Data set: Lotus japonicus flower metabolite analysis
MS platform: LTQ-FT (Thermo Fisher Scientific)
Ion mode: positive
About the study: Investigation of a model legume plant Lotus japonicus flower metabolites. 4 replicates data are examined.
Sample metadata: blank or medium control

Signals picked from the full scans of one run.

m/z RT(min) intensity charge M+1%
437.346 38.75 5.8e3 - -
271.187 38.79 3.7e4 - -
249.206 38.82 8.4e4 - -
207.158 38.82 4.4e4 - -
239.149 38.84 1.6e4 - -
416.285 38.89 4.9e3 - -
345.231 38.95 5.7e3 - -
224.186 39.07 2.0e4 - -
306.266 39.08 1.1e4 - -
212.148 39.11 3.2e4 - -
240.181 39.13 7.5e4 1 16
306.266 39.13 1.0e4 - -
271.187 39.16 4.0e4 - -
240.180 39.33 8.5e4 - -
345.232 39.46 7.8e3 - -
301.205 39.51 9.6e3 - -
345.231 39.51 4.7e3 - -
239.147 39.57 1.8e4 - -
241.182 39.61 1.6e4 - -
285.211 39.67 1.5e4 - -
240.182 39.80 6.8e4 - -
280.248 39.80 5.3e3 - -
306.263 39.81 8.0e3 - -
301.205 39.87 7.7e3 - -
256.175 40.02 6.8e4 - -
301.203 40.02 1.1e4 - -
224.186 40.03 1.4e5 - -
207.158 40.06 4.1e4 - -
207.160 40.15 4.7e4 - -
250.209 40.20 1.8e4 - -
306.264 40.23 7.9e3 - -
322.295 40.26 9.5e3 - -
432.280 40.28 7.4e3 - -
345.232 40.35 7.6e3 - -
301.204 40.37 1.1e4 - -
329.235 40.37 6.9e3 - -
296.270 40.40 9.5e3 - -
207.158 40.45 4.2e4 - -
611.187 40.47 6.9e3 - -
266.228 40.58 6.9e3 - -
296.271 40.64 9.5e3 - -
345.231 40.76 1.2e4 - -
250.210 40.80 2.0e4 - -
240.180 40.81 7.9e4 - -
239.150 40.86 1.7e4 - -
432.282 40.88 9.0e3 - -
345.231 40.91 5.3e3 - -
345.233 41.07 6.6e3 - -
253.219 41.09 1.8e4 - -
239.147 41.18 1.6e4 - -
329.235 41.23 5.7e3 - -
240.181 41.24 6.4e4 - -
271.188 41.24 4.0e4 - -
266.228 41.28 6.9e3 - -
207.157 41.39 4.5e4 - -
301.204 41.58 8.2e3 - -
239.147 41.63 1.6e4 - -
345.233 41.72 5.7e3 - -
256.175 41.85 4.8e4 - -
329.236 41.85 8.6e3 - -
271.188 41.89 4.4e4 - -
250.211 41.89 1.4e4 - -
266.228 41.89 6.0e3 - -
229.139 41.92 4.3e4 - -
239.149 41.92 1.2e4 - -
372.259 41.92 1.1e4 - -
280.248 41.95 1.7e4 - -
252.217 41.97 2.5e5 1 13
281.251 41.97 5.8e3 - -
225.189 41.98 1.0e4 - -
224.182 41.98 4.7e3 - -
207.160 42.01 1.4e5 - -
239.150 42.20 1.2e4 - -
306.264 42.22 5.4e3 - -
294.259 42.23 1.3e4 - -
432.279 42.26 5.5e3 - -
372.259 42.27 9.3e3 - -
224.187 42.28 3.2e5 - -
306.266 42.41 8.9e3 - -
611.186 42.46 4.9e3 - -
225.189 42.53 5.1e3 - -
239.149 42.55 1.9e4 - -
432.280 42.56 4.8e3 - -
240.181 42.65 7.4e4 - -
207.159 42.68 1.5e4 - -
329.237 42.75 6.5e3 - -
266.228 42.75 7.3e3 - -
372.259 42.83 1.4e4 - -
285.209 42.93 1.3e4 - -
239.148 42.95 1.6e4 - -
212.148 42.96 3.9e4 - -
240.181 43.01 7.1e4 - -
271.188 43.07 5.4e4 - -
306.264 43.11 6.4e3 - -
240.180 43.16 7.3e4 - -
301.204 43.24 5.0e3 - -
224.186 43.25 2.7e4 - -
283.176 43.28 8.1e3 - -
240.182 43.29 7.2e4 - -
301.206 43.51 7.5e3 - -
